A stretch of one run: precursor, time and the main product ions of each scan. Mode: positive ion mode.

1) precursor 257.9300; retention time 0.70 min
98.975 / 1667 | 109.102 / 738 | 139.026 / 699 | 206.988 / 785 | 214.963 / 1104 | 219.119 / 620 | 236.054 / 815 | 243.193 / 801 | 257.932 / 9999

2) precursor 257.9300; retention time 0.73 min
159.828 / 685 | 168.980 / 821 | 184.023 / 601 | 197.102 / 1809 | 200.163 / 616 | 213.145 / 779 | 217.037 / 1225 | 223.256 / 967 | 229.212 / 640 | 230.277 / 707 | 239.242 / 3049 | 240.259 / 6044 | 241.269 / 9999 | 242.816 / 680

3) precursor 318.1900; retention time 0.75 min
99.132 / 647 | 157.057 / 1683 | 161.108 / 549 | 195.214 / 495 | 203.204 / 686 | 211.252 / 685 | 243.216 / 568 | 255.246 / 1452 | 258.060 / 1852 | 259.202 / 2335 | 273.127 / 2729 | 277.105 / 1982 | 300.270 / 3398 | 301.178 / 9999

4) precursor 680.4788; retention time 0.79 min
535.172 / 2060 | 583.224 / 6025 | 591.328 / 2041 | 592.210 / 2593 | 620.318 / 2242 | 621.187 / 2318 | 623.412 / 4245 | 624.647 / 4487 | 637.339 / 3305 | 641.781 / 2171 | 649.781 / 3049 | 662.634 / 9999 | 663.636 / 5864 | 671.293 / 2457

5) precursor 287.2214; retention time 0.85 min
97.005 / 431 | 98.984 / 313 | 111.020 / 376 | 125.000 / 429 | 128.953 / 361 | 135.021 / 258 | 160.975 / 709 | 162.973 / 312 | 177.067 / 9999 | 185.117 / 1119 | 203.127 / 1185 | 222.967 / 274 | 224.965 / 758 | 245.068 / 299

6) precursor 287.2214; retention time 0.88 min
177.098 / 2295 | 185.167 / 1568 | 197.133 / 872 | 203.103 / 283 | 227.206 / 1813 | 229.123 / 465 | 243.203 / 491 | 245.227 / 9999 | 246.175 / 659 | 259.108 / 585 | 260.262 / 252 | 269.297 / 4477 | 270.280 / 2008 | 271.150 / 1543

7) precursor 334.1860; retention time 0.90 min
97.074 / 1770 | 113.135 / 3440 | 169.162 / 1280 | 171.182 / 2937 | 231.271 / 1274 | 239.766 / 1033 | 241.219 / 1479 | 257.158 / 2170 | 274.759 / 5068 | 275.715 / 1293 | 289.281 / 1551 | 290.178 / 1042 | 299.339 / 1200 | 317.269 / 9999

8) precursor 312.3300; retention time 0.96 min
109.862 / 1909 | 156.158 / 1156 | 212.082 / 2237 | 238.109 / 3610 | 248.299 / 1072 | 251.241 / 1671 | 252.271 / 1395 | 253.301 / 1712 | 268.273 / 1467 | 269.295 / 1351 | 271.960 / 1363 | 277.284 / 1127 | 295.341 / 9999 | 296.077 / 1177

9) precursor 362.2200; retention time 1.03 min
225.147 / 1315 | 232.295 / 6762 | 288.343 / 3349 | 299.047 / 6908 | 302.308 / 2303 | 304.352 / 1247 | 305.018 / 1230 | 317.292 / 5307 | 326.273 / 1274 | 334.928 / 2367 | 344.414 / 8246 | 345.374 / 9999 | 346.105 / 1415 | 353.250 / 1313

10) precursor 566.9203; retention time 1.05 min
421.160 / 920 | 469.051 / 1215 | 472.931 / 848 | 478.294 / 1017 | 506.479 / 1420 | 507.186 / 2964 | 509.163 / 935 | 511.482 / 1420 | 522.431 / 2147 | 523.301 / 1819 | 526.123 / 1748 | 531.410 / 792 | 549.082 / 9999 | 549.909 / 870

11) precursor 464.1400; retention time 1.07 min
123.166 / 449 | 171.219 / 737 | 341.083 / 376 | 343.016 / 608 | 346.209 / 381 | 401.360 / 1328 | 404.258 / 737 | 405.172 / 485 | 419.347 / 3303 | 422.946 / 305 | 429.347 / 380 | 445.526 / 1172 | 446.268 / 2824 | 447.213 / 9999

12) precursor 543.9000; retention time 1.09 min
446.235 / 1116 | 454.196 / 1330 | 455.178 / 1487 | 459.217 / 3923 | 473.332 / 2854 | 481.397 / 2058 | 484.016 / 1070 | 485.452 / 1650 | 498.566 / 2355 | 499.358 / 3188 | 500.183 / 2651 | 501.434 / 1975 | 526.197 / 8617 | 527.262 / 9999

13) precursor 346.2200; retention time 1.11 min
183.184 / 1494 | 269.272 / 1538 | 271.096 / 1263 | 272.715 / 1208 | 283.352 / 7465 | 286.039 / 2927 | 301.314 / 6723 | 302.262 / 965 | 304.061 / 948 | 305.190 / 1416 | 311.336 / 1857 | 319.098 / 863 | 328.210 / 3452 | 329.346 / 9999

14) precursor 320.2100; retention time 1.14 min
99.091 / 1125 | 167.091 / 671 | 172.177 / 333 | 184.956 / 529 | 191.101 / 324 | 243.291 / 428 | 257.157 / 692 | 261.131 / 1265 | 262.101 / 453 | 275.203 / 1330 | 278.975 / 9999 | 284.332 / 534 | 285.259 / 1142 | 303.336 / 4812

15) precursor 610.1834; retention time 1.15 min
149.045 / 1465 | 167.055 / 606 | 221.084 / 2458 | 225.042 / 198 | 239.094 / 1589 | 281.051 / 1193 | 285.009 / 2795 | 299.061 / 2154 | 344.976 / 512 | 355.069 / 9999 | 400.984 / 966 | 415.036 / 1094 | 418.994 / 891 | 489.054 / 177

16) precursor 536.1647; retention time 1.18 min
149.044 / 4714 | 167.055 / 1770 | 221.083 / 1029 | 223.063 / 1005 | 225.042 / 322 | 239.094 / 600 | 281.050 / 5200 | 299.061 / 9999 | 326.965 / 319 | 341.017 / 622 | 344.975 / 2087 | 355.069 / 270 | 359.027 / 1662 | 415.035 / 4475

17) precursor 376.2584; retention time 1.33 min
210.267 / 887 | 277.059 / 902 | 278.694 / 865 | 302.271 / 2215 | 313.233 / 5488 | 316.226 / 1389 | 316.976 / 2388 | 331.398 / 5232 | 332.156 / 2696 | 334.884 / 1474 | 340.268 / 1179 | 341.331 / 2276 | 358.371 / 7617 | 359.299 / 9999

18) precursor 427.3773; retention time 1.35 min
111.054 / 386 | 129.011 / 1755 | 141.133 / 307 | 185.191 / 2131 | 203.218 / 463 | 241.295 / 343 | 269.306 / 9999 | 287.329 / 2553 | 298.315 / 295 | 329.206 / 297 | 365.167 / 300 | 367.271 / 690 | 409.305 / 2553 | 410.301 / 552

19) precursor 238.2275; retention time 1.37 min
124.107 / 4069 | 124.885 / 267 | 136.935 / 423 | 140.078 / 289 | 154.169 / 272 | 166.206 / 9999 | 166.821 / 1171 | 178.166 / 384 | 194.165 / 951 | 197.063 / 4487 | 197.856 / 395 | 210.202 / 329 | 220.262 / 3320 | 221.165 / 1764

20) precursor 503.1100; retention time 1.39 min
281.170 / 9999 | 341.240 / 3616 | 357.377 / 2227 | 405.256 / 2629 | 415.303 / 6346 | 421.449 / 3077 | 439.522 / 1765 | 440.456 / 2112 | 443.147 / 4753 | 443.765 / 1620 | 459.246 / 3482 | 468.366 / 1818 | 485.045 / 9461 | 485.963 / 2969

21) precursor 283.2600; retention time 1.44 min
169.212 / 567 | 177.190 / 897 | 180.045 / 262 | 181.152 / 503 | 182.133 / 327 | 209.208 / 377 | 219.183 / 261 | 223.244 / 534 | 225.221 / 340 | 239.225 / 639 | 241.193 / 657 | 256.087 / 290 | 265.315 / 9999 | 266.213 / 988

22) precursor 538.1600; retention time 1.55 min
149.044 / 9999 | 151.041 / 2402 | 167.055 / 3801 | 281.050 / 4448 | 282.050 / 2250 | 283.048 / 5029 | 299.061 / 9311 | 300.062 / 3540 | 301.058 / 9550 | 344.974 / 1525 | 345.975 / 1515 | 346.973 / 5122 | 361.024 / 1684 | 417.033 / 2536

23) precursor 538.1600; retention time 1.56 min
281.177 / 851 | 282.266 / 440 | 283.175 / 1169 | 475.485 / 104 | 505.231 / 4128 | 520.098 / 496 | 521.285 / 9999 | 522.053 / 240 | 522.668 / 116

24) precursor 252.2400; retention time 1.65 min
138.175 / 2126 | 140.158 / 1841 | 140.979 / 104 | 153.147 / 2497 | 155.199 / 572 | 178.157 / 101 | 180.216 / 9999 | 181.148 / 392 | 195.247 / 630 | 234.283 / 630 | 235.216 / 203

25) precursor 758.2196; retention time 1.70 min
149.045 / 7387 | 167.055 / 2546 | 184.073 / 1164 | 221.085 / 3847 | 225.043 / 4038 | 239.095 / 1976 | 281.051 / 6000 | 285.009 / 2585 | 299.061 / 9999 | 341.017 / 4472 | 344.975 / 3801 | 355.070 / 2284 | 359.028 / 7533 | 415.038 / 1793

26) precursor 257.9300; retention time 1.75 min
94.993 / 752 | 113.010 / 690 | 214.963 / 955 | 232.881 / 973 | 257.932 / 9999

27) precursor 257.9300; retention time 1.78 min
144.965 / 492 | 152.134 / 267 | 162.161 / 383 | 173.174 / 1684 | 191.197 / 1307 | 197.189 / 4023 | 201.105 / 1172 | 211.181 / 2068 | 214.129 / 782 | 217.071 / 1380 | 217.746 / 364 | 238.181 / 279 | 239.286 / 8324 | 240.301 / 9999

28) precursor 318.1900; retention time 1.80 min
133.999 / 943 | 233.116 / 1251 | 234.947 / 1027 | 237.152 / 2484 | 243.296 / 1308 | 244.282 / 1858 | 258.075 / 2944 | 259.072 / 1554 | 273.335 / 902 | 274.278 / 1496 | 277.166 / 2189 | 282.757 / 1382 | 301.310 / 9999 | 302.117 / 1269

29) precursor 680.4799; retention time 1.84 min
421.188 / 2541 | 431.374 / 1455 | 453.257 / 1373 | 495.719 / 2383 | 559.320 / 1867 | 595.513 / 1570 | 598.721 / 1456 | 620.388 / 5644 | 621.224 / 2098 | 624.772 / 7782 | 637.145 / 3269 | 662.758 / 9999 | 663.592 / 4699 | 672.177 / 1993

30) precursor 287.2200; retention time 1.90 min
118.940 / 193 | 128.953 / 752 | 134.820 / 219 | 160.976 / 530 | 168.032 / 222 | 177.067 / 9999 | 185.117 / 1221 | 193.978 / 196 | 196.229 / 237 | 203.127 / 1355 | 222.969 / 365 | 224.965 / 731 | 263.837 / 196

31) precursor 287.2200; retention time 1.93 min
170.876 / 290 | 178.177 / 292 | 197.233 / 332 | 203.201 / 665 | 209.193 / 177 | 223.198 / 291 | 225.133 / 498 | 243.299 / 649 | 245.296 / 9999 | 246.299 / 1085 | 251.291 / 345 | 260.236 / 189 | 270.305 / 955 | 271.182 / 345

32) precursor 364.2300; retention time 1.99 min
150.847 / 2069 | 234.278 / 3159 | 247.168 / 4265 | 248.174 / 9999 | 249.128 / 2534 | 251.284 / 3593 | 266.308 / 3564 | 283.279 / 1998 | 301.239 / 5956 | 304.290 / 2749 | 305.219 / 3684 | 307.175 / 2364 | 323.400 / 4792 | 347.293 / 6796

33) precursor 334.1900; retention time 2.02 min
109.143 / 2149 | 122.984 / 2320 | 171.122 / 2418 | 183.234 / 1439 | 236.279 / 1269 | 253.306 / 2379 | 271.289 / 5815 | 275.145 / 3091 | 289.274 / 5229 | 293.969 / 1276 | 298.253 / 1701 | 299.346 / 5507 | 316.321 / 9999 | 317.328 / 6152

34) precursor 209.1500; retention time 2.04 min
84.981 / 152 | 109.048 / 331 | 111.114 / 715 | 113.034 / 480 | 125.138 / 118 | 126.130 / 254 | 127.121 / 242 | 135.078 / 848 | 167.139 / 1008 | 167.844 / 231 | 177.180 / 178 | 181.180 / 474 | 191.193 / 9999 | 192.230 / 294

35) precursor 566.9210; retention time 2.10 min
383.308 / 1089 | 434.436 / 1498 | 453.254 / 1221 | 469.332 / 1114 | 505.659 / 1127 | 507.260 / 5981 | 509.211 / 970 | 521.552 / 1121 | 522.696 / 1695 | 523.368 / 989 | 526.065 / 2199 | 548.882 / 6918 | 549.680 / 9999 | 550.757 / 1645

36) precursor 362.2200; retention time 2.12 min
98.957 / 1050 | 264.257 / 2235 | 273.106 / 1286 | 286.251 / 933 | 288.328 / 1001 | 299.225 / 5908 | 302.032 / 3610 | 303.040 / 1698 | 305.067 / 1150 | 317.266 / 2059 | 326.281 / 1525 | 327.246 / 3586 | 344.217 / 6479 | 345.165 / 9999

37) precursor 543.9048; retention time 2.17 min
444.403 / 1451 | 481.482 / 1745 | 483.371 / 1864 | 484.262 / 1754 | 485.303 / 2141 | 487.531 / 2871 | 499.069 / 3564 | 500.078 / 1301 | 501.206 / 1885 | 518.162 / 1582 | 525.694 / 9999 | 526.528 / 4526 | 527.396 / 3889 | 535.808 / 1881

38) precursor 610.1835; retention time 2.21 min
149.044 / 1535 | 167.055 / 532 | 221.084 / 2496 | 225.042 / 237 | 239.094 / 1601 | 281.050 / 1202 | 285.009 / 2939 | 299.061 / 2265 | 344.975 / 540 | 355.069 / 9999 | 400.983 / 862 | 415.035 / 1029 | 418.994 / 802 | 489.055 / 228

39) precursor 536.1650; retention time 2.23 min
149.044 / 4855 | 167.055 / 1826 | 221.084 / 1042 | 223.063 / 1029 | 225.043 / 382 | 239.094 / 590 | 281.051 / 5497 | 299.061 / 9999 | 326.964 / 302 | 341.017 / 649 | 344.975 / 2065 | 359.027 / 1459 | 415.035 / 4370 | 503.105 / 290

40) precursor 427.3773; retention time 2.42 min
111.146 / 2905 | 129.115 / 9003 | 140.960 / 1351 | 185.191 / 4445 | 192.902 / 1160 | 297.292 / 4021 | 298.130 / 2663 | 315.382 / 7939 | 329.153 / 2304 | 367.210 / 3152 | 382.417 / 1887 | 383.245 / 1750 | 409.307 / 9999 | 409.992 / 2768

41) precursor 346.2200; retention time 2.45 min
183.149 / 1048 | 201.183 / 1326 | 247.249 / 1057 | 265.284 / 1996 | 272.339 / 1321 | 286.101 / 2641 | 287.104 / 1352 | 301.091 / 6244 | 302.006 / 1472 | 303.177 / 1736 | 305.167 / 1387 | 318.173 / 890 | 328.361 / 6147 | 329.270 / 9999

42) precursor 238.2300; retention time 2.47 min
124.133 / 9999 | 138.181 / 8217 | 164.208 / 1131 | 166.921 / 1044 | 178.140 / 2812 | 179.217 / 1589 | 181.212 / 3034 | 195.197 / 3867 | 196.246 / 3144 | 197.029 / 6059 | 197.859 / 1247 | 220.187 / 4719 | 221.232 / 3852 | 222.266 / 961

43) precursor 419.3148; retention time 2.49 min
171.178 / 1584 | 227.245 / 1166 | 276.252 / 2505 | 322.182 / 1966 | 339.303 / 1902 | 343.187 / 1293 | 357.367 / 9023 | 360.166 / 1765 | 361.905 / 1471 | 381.890 / 1499 | 383.198 / 1355 | 402.287 / 7807 | 403.264 / 9999 | 404.090 / 1262

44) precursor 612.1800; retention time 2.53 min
149.044 / 1810 | 221.084 / 2663 | 223.081 / 1109 | 239.094 / 1764 | 281.050 / 960 | 285.009 / 2356 | 287.006 / 1689 | 299.060 / 1684 | 301.058 / 1229 | 355.069 / 6288 | 356.070 / 3723 | 357.066 / 9999 | 417.032 / 1340 | 420.992 / 995

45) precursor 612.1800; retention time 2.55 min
221.244 / 793 | 281.251 / 746 | 283.198 / 328 | 355.236 / 5512 | 356.214 / 3496 | 357.191 / 9999 | 357.813 / 563 | 371.207 / 427 | 372.279 / 226 | 373.311 / 589 | 514.248 / 251 | 579.336 / 747 | 594.257 / 752 | 595.362 / 675

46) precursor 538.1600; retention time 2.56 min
149.044 / 7485 | 151.041 / 2384 | 167.055 / 3032 | 281.050 / 4277 | 282.051 / 2097 | 283.048 / 4729 | 299.061 / 8505 | 300.061 / 3586 | 301.058 / 9999 | 346.974 / 2863 | 361.025 / 2190 | 415.036 / 1092 | 416.035 / 1131 | 417.033 / 8007

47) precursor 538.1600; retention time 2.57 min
281.258 / 886 | 282.301 / 431 | 283.243 / 1200 | 440.203 / 109 | 505.245 / 4001 | 506.183 / 210 | 520.453 / 1235 | 521.344 / 9999 | 522.459 / 234

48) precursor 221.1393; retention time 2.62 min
99.104 / 593 | 125.960 / 360 | 133.045 / 339 | 134.885 / 502 | 138.118 / 1201 | 147.152 / 223 | 149.121 / 595 | 151.125 / 739 | 165.156 / 1670 | 165.793 / 264 | 179.188 / 2163 | 180.125 / 1388 | 203.166 / 9999 | 204.104 / 362

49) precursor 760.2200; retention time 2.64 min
184.225 / 2353 | 281.155 / 8700 | 282.222 / 5205 | 283.121 / 3562 | 341.109 / 1778 | 343.251 / 1809 | 355.124 / 1854 | 429.263 / 2164 | 430.285 / 1683 | 431.239 / 4419 | 503.321 / 2101 | 504.247 / 5654 | 505.237 / 9999 | 725.547 / 2040

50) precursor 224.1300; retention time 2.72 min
123.167 / 202 | 124.076 / 675 | 125.161 / 211 | 127.159 / 228 | 140.161 / 305 | 168.153 / 299 | 178.219 / 617 | 182.204 / 384 | 183.122 / 169 | 189.173 / 505 | 196.152 / 1542 | 206.197 / 9999 | 207.159 / 6035 | 208.021 / 450

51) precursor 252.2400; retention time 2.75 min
140.170 / 2087 | 153.170 / 3154 | 166.198 / 231 | 180.211 / 9999 | 192.166 / 428 | 194.225 / 263 | 206.197 / 858 | 208.189 / 736 | 209.125 / 141 | 210.186 / 445 | 216.240 / 330 | 224.242 / 600 | 234.202 / 5336 | 235.184 / 1220

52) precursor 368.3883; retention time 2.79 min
160.110 / 9999 | 161.105 / 7675 | 162.108 / 698 | 208.199 / 1476 | 209.146 / 1490 | 232.251 / 576 | 233.245 / 626 | 284.279 / 595 | 305.300 / 645 | 323.295 / 3650 | 332.347 / 570 | 336.239 / 3193 | 350.301 / 4296 | 351.260 / 2412

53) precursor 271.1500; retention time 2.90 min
141.150 / 487 | 158.200 / 436 | 167.189 / 691 | 169.125 / 918 | 195.230 / 422 | 197.145 / 2193 | 209.194 / 335 | 211.226 / 485 | 215.166 / 772 | 217.262 / 390 | 225.270 / 9999 | 235.209 / 1434 | 252.268 / 855 | 253.249 / 5009

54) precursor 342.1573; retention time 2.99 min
195.120 / 196 | 199.226 / 150 | 201.223 / 488 | 213.072 / 2091 | 213.971 / 244 | 269.150 / 143 | 297.366 / 2678 | 298.328 / 310 | 299.375 / 282 | 306.674 / 256 | 310.366 / 404 | 324.366 / 6450 | 325.324 / 9999 | 326.271 / 265

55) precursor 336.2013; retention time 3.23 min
99.048 / 627 | 101.125 / 2201 | 115.074 / 867 | 123.118 / 1446 | 139.099 / 1640 | 155.195 / 735 | 169.164 / 9999 | 201.126 / 2373 | 251.197 / 7753 | 278.308 / 699 | 300.252 / 1008 | 301.206 / 3103 | 318.277 / 7621 | 319.259 / 3276

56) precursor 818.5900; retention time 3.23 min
109.878 / 459 | 133.086 / 1096 | 187.801 / 455 | 215.127 / 9999 | 236.105 / 1611 | 258.935 / 510 | 259.154 / 1380 | 321.179 / 493 | 338.415 / 459 | 388.357 / 487 | 405.118 / 483 | 445.292 / 487 | 678.549 / 503 | 694.602 / 554

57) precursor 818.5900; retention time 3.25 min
215.165 / 657 | 501.560 / 307 | 547.891 / 392 | 563.567 / 366 | 575.683 / 310 | 677.657 / 437 | 695.709 / 909 | 739.743 / 341 | 782.843 / 299 | 783.722 / 8988 | 800.545 / 2232 | 801.714 / 9999 | 802.800 / 325 | 810.710 / 451

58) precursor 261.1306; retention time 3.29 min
96.997 / 1022 | 139.089 / 1025 | 155.166 / 1601 | 187.070 / 3357 | 191.879 / 1506 | 198.148 / 2186 | 201.190 / 6995 | 203.121 / 1704 | 204.099 / 3209 | 205.782 / 5983 | 214.127 / 1792 | 225.198 / 9045 | 243.172 / 7125 | 244.283 / 9999

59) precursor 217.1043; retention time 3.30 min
74.104 / 557 | 98.080 / 9999 | 104.029 / 266 | 112.961 / 2481 | 135.153 / 1725 | 152.133 / 371 | 158.181 / 642 | 170.801 / 741 | 173.217 / 1448 | 175.103 / 337 | 188.110 / 646 | 200.178 / 952

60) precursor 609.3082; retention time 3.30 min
197.177 / 425 | 269.206 / 479 | 339.180 / 1031 | 355.252 / 894 | 403.417 / 330 | 409.358 / 436 | 445.201 / 3427 | 477.367 / 766 | 527.159 / 2160 | 559.403 / 434 | 591.579 / 1581 | 592.535 / 9999 | 594.670 / 583 | 600.776 / 621

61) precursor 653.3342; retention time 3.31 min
489.370 / 9999 | 510.956 / 1059 | 596.534 / 5618

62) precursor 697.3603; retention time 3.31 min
532.312 / 586 | 533.264 / 7243 | 534.318 / 311 | 592.653 / 205 | 597.208 / 222 | 599.760 / 621 | 614.549 / 482 | 615.269 / 9999 | 616.429 / 351 | 637.234 / 933 | 639.407 / 478 | 653.353 / 415 | 679.671 / 2962 | 680.621 / 4184

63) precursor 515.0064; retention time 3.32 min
104.992 / 3654 | 186.995 / 9999 | 268.998 / 5351

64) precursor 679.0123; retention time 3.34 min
104.992 / 1146 | 186.995 / 4445 | 268.998 / 9999 | 350.999 / 157 | 432.994 / 147

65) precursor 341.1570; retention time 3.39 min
123.050 / 947 | 137.031 / 2622 | 140.119 / 844 | 175.211 / 609 | 183.149 / 1091 | 191.181 / 1131 | 193.162 / 4130 | 209.133 / 8925 | 235.240 / 778 | 253.226 / 1620 | 263.220 / 1158 | 267.238 / 9999 | 281.265 / 2352 | 323.319 / 2666

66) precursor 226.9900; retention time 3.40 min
109.064 / 1500 | 121.101 / 2262 | 123.080 / 6741 | 127.073 / 6133 | 139.112 / 1263 | 144.984 / 5257 | 149.095 / 1617 | 151.072 / 3759 | 163.111 / 2008 | 169.085 / 9999 | 181.122 / 1374 | 191.106 / 2809 | 195.098 / 1207 | 209.116 / 2218

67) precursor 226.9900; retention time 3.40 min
63.086 / 173 | 127.046 / 397 | 128.998 / 211 | 129.894 / 125 | 151.086 / 922 | 169.127 / 9999 | 171.174 / 322 | 209.242 / 2336 | 210.123 / 267

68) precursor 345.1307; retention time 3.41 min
123.041 / 4321 | 128.953 / 891 | 137.057 / 2988 | 139.073 / 1022 | 155.067 / 595 | 179.068 / 967 | 183.062 / 893 | 197.078 / 4838 | 213.052 / 2484 | 213.109 / 2253 | 255.120 / 881 | 271.097 / 4721 | 271.151 / 1278 | 345.126 / 9999

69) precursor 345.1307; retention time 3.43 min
123.091 / 1115 | 137.015 / 1583 | 179.142 / 449 | 181.186 / 414 | 195.247 / 403 | 197.138 / 2251 | 199.194 / 489 | 213.151 / 3513 | 255.236 / 811 | 271.210 / 9999 | 285.266 / 1567 | 287.323 / 447 | 313.299 / 389 | 327.296 / 851

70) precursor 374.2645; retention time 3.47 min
158.190 / 9999 | 226.152 / 674 | 285.260 / 922 | 286.201 / 646 | 307.344 / 828 | 311.310 / 778 | 329.299 / 2895 | 330.372 / 823 | 331.117 / 1103 | 339.129 / 676 | 342.321 / 828 | 356.262 / 3222 | 357.261 / 5346 | 358.161 / 3166

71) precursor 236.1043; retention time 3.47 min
96.081 / 93 | 97.088 / 3032 | 110.000 / 93 | 114.091 / 149 | 128.953 / 77 | 150.031 / 424 | 177.054 / 304 | 178.062 / 6044 | 179.106 / 68 | 190.062 / 183 | 194.057 / 84 | 218.093 / 88 | 219.101 / 3657 | 236.104 / 9999

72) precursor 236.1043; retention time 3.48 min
97.124 / 1074 | 146.192 / 160 | 177.217 / 144 | 178.073 / 258 | 179.201 / 106 | 208.250 / 119 | 219.148 / 9999 | 219.750 / 594

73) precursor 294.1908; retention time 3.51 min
97.890 / 9999 | 101.008 / 8182 | 144.926 / 9267 | 156.948 / 9856 | 196.939 / 9242 | 208.012 / 8690 | 250.920 / 9217

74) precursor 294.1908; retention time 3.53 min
101.131 / 524 | 115.007 / 1052 | 123.161 / 1706 | 155.141 / 828 | 181.047 / 3737 | 220.239 / 1925 | 221.166 / 617 | 222.196 / 574 | 230.256 / 690 | 231.269 / 1907 | 236.192 / 703 | 238.286 / 818 | 276.244 / 9999 | 277.323 / 2396

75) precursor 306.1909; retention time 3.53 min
90.092 / 717 | 105.123 / 598 | 115.075 / 846 | 128.953 / 1815 | 160.799 / 593 | 162.805 / 613 | 164.929 / 9999 | 174.038 / 1235 | 186.912 / 969 | 217.069 / 886 | 226.885 / 1931 | 248.021 / 725 | 288.859 / 942

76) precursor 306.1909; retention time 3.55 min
135.053 / 4704 | 150.195 / 6786 | 164.158 / 3318 | 174.827 / 5195 | 177.173 / 9999 | 215.020 / 6679 | 222.272 / 5117 | 233.178 / 3010 | 233.794 / 6845 | 241.856 / 6244 | 245.116 / 2661 | 261.178 / 4321 | 262.290 / 4853 | 270.893 / 9013

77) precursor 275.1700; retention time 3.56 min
92.936 / 512 | 93.072 / 562 | 128.953 / 9999 | 189.073 / 436 | 189.085 / 635 | 201.126 / 572 | 217.081 / 1634 | 233.112 / 680 | 257.189 / 661

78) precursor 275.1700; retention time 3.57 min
155.185 / 1143 | 171.126 / 2143 | 185.118 / 1260 | 189.144 / 1636 | 193.157 / 980 | 205.922 / 810 | 215.197 / 2759 | 217.144 / 1182 | 219.267 / 2284 | 231.225 / 1351 | 243.302 / 820 | 256.142 / 2558 | 257.241 / 9999 | 258.243 / 7060

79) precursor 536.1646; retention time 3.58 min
149.045 / 5004 | 167.055 / 1940 | 221.084 / 920 | 223.063 / 1083 | 225.042 / 312 | 239.094 / 652 | 281.051 / 5610 | 299.061 / 9999 | 326.965 / 242 | 341.017 / 759 | 344.976 / 2190 | 355.069 / 290 | 359.028 / 1589 | 415.036 / 4516

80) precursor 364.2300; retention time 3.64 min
97.109 / 779 | 109.116 / 735 | 115.090 / 1297 | 123.057 / 647 | 152.029 / 1218 | 157.155 / 1677 | 169.151 / 703 | 243.206 / 716 | 248.235 / 2304 | 267.298 / 1293 | 301.245 / 9999 | 336.335 / 679 | 346.339 / 8246 | 347.366 / 2070

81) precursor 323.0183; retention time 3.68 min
149.059 / 488 | 167.078 / 452 | 225.212 / 1334 | 237.120 / 577 | 238.264 / 422 | 239.271 / 593 | 251.216 / 1014 | 262.795 / 1034 | 265.302 / 1301 | 280.196 / 725 | 289.731 / 521 | 295.351 / 860 | 305.242 / 9999 | 306.183 / 1508

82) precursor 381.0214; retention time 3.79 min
278.301 / 845 | 283.227 / 569 | 323.275 / 1732 | 334.336 / 856 | 335.337 / 1505 | 336.344 / 953 | 337.294 / 699 | 345.406 / 704 | 349.398 / 1094 | 353.380 / 737 | 362.405 / 2263 | 363.329 / 9999 | 364.287 / 1379 | 372.294 / 1167

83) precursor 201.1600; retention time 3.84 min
102.096 / 1258 | 112.143 / 671 | 138.170 / 6528 | 139.098 / 300 | 143.160 / 337 | 144.997 / 510 | 153.094 / 1485 | 153.950 / 226 | 155.128 / 478 | 168.212 / 2395 | 171.207 / 9999 | 173.126 / 951 | 183.190 / 6254 | 184.171 / 1539

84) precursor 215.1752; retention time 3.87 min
82.069 / 3364 | 100.139 / 1695 | 121.153 / 1759 | 137.102 / 1033 | 140.164 / 5497 | 141.149 / 1904 | 142.147 / 1316 | 155.191 / 9999 | 157.189 / 1737 | 158.091 / 1185 | 159.203 / 3549 | 170.179 / 1518 | 182.234 / 4687 | 183.061 / 2595

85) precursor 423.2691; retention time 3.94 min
140.143 / 299 | 151.073 / 260 | 223.105 / 9999

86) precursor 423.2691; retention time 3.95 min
209.222 / 127 | 223.174 / 9999 | 349.317 / 100 | 363.220 / 214 | 365.379 / 279 | 391.274 / 477 | 393.226 / 102 | 405.376 / 544 | 406.278 / 177 | 414.916 / 2054

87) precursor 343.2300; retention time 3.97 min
123.041 / 2233 | 137.057 / 839 | 140.143 / 3289 | 143.117 / 2643 | 151.072 / 1095 | 163.072 / 736 | 181.083 / 2285 | 183.062 / 3370 | 193.120 / 597 | 195.099 / 1486 | 211.093 / 9999 | 255.119 / 4750 | 269.135 / 6007 | 283.151 / 1840

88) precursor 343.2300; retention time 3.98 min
123.081 / 933 | 143.098 / 9223 | 181.134 / 1069 | 183.181 / 1153 | 211.147 / 9999 | 225.216 / 823 | 255.173 / 4087 | 267.305 / 651 | 269.227 / 4311 | 283.199 / 4304 | 311.306 / 1088 | 313.321 / 1107 | 325.341 / 3420 | 326.288 / 1146

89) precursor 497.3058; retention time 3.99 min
151.072 / 3696 | 163.072 / 1651 | 165.088 / 3029 | 171.148 / 476 | 184.072 / 310 | 186.057 / 629 | 195.098 / 9999 | 227.124 / 894 | 239.100 / 538 | 239.124 / 1415 | 241.140 / 389 | 271.150 / 936 | 281.132 / 408 | 315.178 / 255

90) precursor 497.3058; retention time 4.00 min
195.156 / 1488 | 239.213 / 2043 | 271.264 / 2961 | 281.226 / 3086 | 297.165 / 892 | 315.310 / 1244 | 433.357 / 649 | 437.365 / 611 | 439.333 / 2258 | 465.448 / 9999 | 479.433 / 1983 | 480.494 / 517 | 488.381 / 2433 | 489.113 / 494

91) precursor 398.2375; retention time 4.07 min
97.020 / 777 | 99.102 / 1341 | 123.115 / 721 | 182.145 / 1675 | 267.325 / 1349 | 295.331 / 2329 | 309.266 / 729 | 329.194 / 2812 | 338.308 / 1034 | 353.413 / 837 | 362.420 / 1556 | 363.259 / 9999 | 380.226 / 7514 | 381.262 / 3335

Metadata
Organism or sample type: Homo sapiens
Mass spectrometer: LTQ Orbitrap Velos
Sample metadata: method: lipidomics LC-MS/MS positive mode, HSS T3 column, LTQ Orbitrap Velos; treatment: icMERS-CoV infection; material: primary human airway epithelial cells; time: 12 h
Data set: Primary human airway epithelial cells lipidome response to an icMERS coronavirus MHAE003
